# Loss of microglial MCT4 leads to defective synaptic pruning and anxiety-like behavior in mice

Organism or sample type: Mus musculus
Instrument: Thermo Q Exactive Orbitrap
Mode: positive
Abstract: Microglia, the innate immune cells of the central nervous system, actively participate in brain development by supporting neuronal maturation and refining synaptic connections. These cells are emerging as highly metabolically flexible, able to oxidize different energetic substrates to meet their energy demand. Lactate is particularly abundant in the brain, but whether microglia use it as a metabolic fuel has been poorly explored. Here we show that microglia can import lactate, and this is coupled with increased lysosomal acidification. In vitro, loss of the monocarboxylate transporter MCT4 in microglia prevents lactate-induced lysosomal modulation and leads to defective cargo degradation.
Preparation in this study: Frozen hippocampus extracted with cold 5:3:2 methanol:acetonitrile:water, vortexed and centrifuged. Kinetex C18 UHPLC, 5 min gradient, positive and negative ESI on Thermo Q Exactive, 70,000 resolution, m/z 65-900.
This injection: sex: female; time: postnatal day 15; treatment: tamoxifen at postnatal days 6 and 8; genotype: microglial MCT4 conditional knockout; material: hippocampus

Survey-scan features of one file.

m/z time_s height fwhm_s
474.069 42 5.1e5 2
97.028 42 3.5e5 5
496.108 42 2.8e5 2
234.539 42 2.4e5 6
237.956 42 2.1e5 5
143.030 42 1.4e5 3
277.918 42 1.3e5 3
301.996 42 8.3e4 5
656.138 42 6.3e5 1
233.059 42 6.3e5 1
245.161 42 6.3e5 1
242.087 42 6.0e5 2
199.021 42 5.7e5 2
95.013 42 5.6e5 1
85.028 42 4.5e5 2
387.010 42 4.1e5 2
162.022 42 4.0e5 1
282.120 42 4.0e5 1
224.128 42 4.0e5 2
189.040 42 3.8e5 2
487.025 42 3.5e5 2
449.110 42 3.4e5 2
231.098 42 2.7e5 1
265.085 42 2.6e5 1
166.073 42 2.6e5 1
290.135 42 2.6e5 1
203.139 42 2.3e5 1
77.021 42 2.3e5 2
119.036 42 2.3e5 2
166.015 42 2.2e5 2
250.086 42 2.2e5 2
144.102 42 2.2e5 2
217.130 42 2.1e5 1
76.020 42 2.0e5 2
84.081 42 1.9e5 3
174.088 42 1.8e5 1
142.033 42 1.7e5 2
125.060 42 1.6e5 6
173.523 42 1.5e5 5
267.059 42 1.1e5 2
218.139 42 6.8e5 1
159.028 42 6.6e5 2
76.021 42 6.0e5 1
113.035 42 5.1e5 2
233.113 42 4.9e5 1
262.165 42 4.9e5 2
284.099 42 4.6e5 1
138.043 42 4.6e5 1
153.041 42 4.5e5 2
400.157 42 4.5e5 2
104.053 42 4.5e5 1
137.516 42 4.5e5 2
245.077 42 4.4e5 1
305.098 42 4.1e5 1
119.049 42 4.0e5 1
177.523 42 4.0e5 3
148.097 42 3.9e5 2
256.103 42 3.4e5 2
135.048 42 3.3e5 3
459.987 42 3.2e5 2
224.076 42 2.9e5 2
362.010 42 2.9e5 3
261.539 42 2.9e5 2
175.002 42 2.9e5 2
277.032 42 2.6e5 3
369.963 42 2.2e5 3
261.144 42 2.2e5 1
352.055 42 2.1e5 4
236.030 42 1.9e5 2
373.086 42 1.7e5 3
397.987 42 1.5e5 2
236.977 42 1.2e5 2
149.525 42 1.2e5 4
260.992 43 4.5e5 3
113.000 43 2.2e5 4
190.071 43 1.4e5 3
90.008 43 1.3e5 5
182.528 43 1.1e5 3
103.050 43 1.1e5 5
169.086 43 9.3e4 7
102.091 43 9.2e4 4
101.060 43 8.5e4 8
140.011 43 6.4e5 7
235.993 43 2.9e5 4
354.989 43 2.4e5 2
221.004 43 2.0e5 3
120.966 43 1.8e5 5
367.150 43 1.5e5 3
312.963 43 1.2e5 3
302.018 43 8.4e4 3
213.983 43 5.4e5 3
265.951 43 3.8e5 3
283.019 43 2.7e5 8
229.907 43 2.4e5 4
306.978 43 2.2e5 3
284.134 43 2.1e5 3
170.961 43 2.0e5 4
215.980 43 1.9e5 3
261.037 43 1.9e5 7
153.066 43 1.2e5 3
84.058 43 1.2e5 5
91.028 44 3.7e5 2
177.534 44 1.5e5 5
264.990 44 8.8e4 5
163.956 44 2.0e5 3
133.927 44 1.3e5 4
94.012 44 1.0e5 4
139.503 44 8.8e4 5
405.023 44 2.2e5 4
153.034 44 1.5e5 5
223.964 44 1.4e5 7
156.984 44 1.4e5 2
118.979 44 1.1e5 3
287.933 44 1.1e5 2
110.024 44 1.1e5 6
370.994 44 9.5e4 3
106.022 44 8.5e4 6
269.006 44 7.7e4 2
401.990 44 6.6e4 4
220.019 45 6.7e5 4
88.076 45 5.9e5 9
163.133 45 4.6e5 68
142.948 45 3.9e5 6
327.952 45 3.7e5 10
291.907 45 2.6e5 6
112.007 45 2.5e5 4
130.018 45 2.3e5 5
253.008 45 2.1e5 5
225.016 45 1.9e5 9
368.978 45 1.9e5 4
236.972 45 1.8e5 5
168.017 45 1.8e5 6
209.984 45 1.8e5 5
110.016 45 1.4e5 4
162.034 45 1.4e5 5
353.006 45 1.4e5 3
140.996 45 1.3e5 6
349.934 45 1.3e5 6
311.979 45 1.3e5 9
116.986 45 1.2e5 6
270.933 45 1.0e5 3
140.022 45 9.7e4 5
154.996 45 9.0e4 5
267.989 45 8.6e4 7
425.928 45 7.1e4 2
134.997 45 6.7e4 5
224.996 45 5.8e4 3
158.013 45 3.9e5 4
239.936 45 2.0e5 21
232.961 45 1.6e5 6
154.984 45 1.3e5 5
275.934 45 1.2e5 5
193.029 45 1.2e5 5
190.029 45 1.1e5 4
160.017 45 8.8e4 3
182.977 45 8.8e4 15
202.485 45 8.3e4 4
107.518 45 7.3e4 2
178.991 45 6.6e4 2
86.026 45 4.8e5 6
160.006 45 2.5e5 4
242.525 45 1.6e5 5
95.031 45 1.5e5 6
128.981 45 1.0e5 5
283.961 45 8.0e4 8
136.990 45 6.6e4 2
134.040 46 6.5e5 6
195.968 46 4.4e5 45
106.539 46 3.1e5 6
138.496 46 2.7e5 7
225.956 46 2.5e5 5
97.969 46 2.5e5 9
76.076 46 1.6e5 4
85.076 46 1.3e5 18
332.934 46 1.3e5 6
187.058 46 1.2e5 3
419.989 46 7.6e4 5
98.036 46 7.5e4 3
104.522 46 5.3e4 1
252.944 46 5.1e4 4
177.958 46 3.6e5 38
104.964 46 2.4e5 8
238.000 46 6.9e4 4
130.978 46 6.1e4 4
231.029 46 7.4e4 6
123.061 47 1.6e5 2
288.942 47 1.1e5 14
189.958 47 5.6e4 3
130.509 47 2.0e5 33
312.943 47 6.3e4 5
444.000 47 2.4e5 8
386.047 47 1.8e5 8
235.031 47 1.5e5 9
393.018 47 1.1e5 5
428.028 47 1.1e5 9
261.918 47 1.0e5 5
164.930 47 1.0e5 4
500.951 47 8.7e4 5
448.979 47 8.0e4 6
351.059 47 7.7e4 6
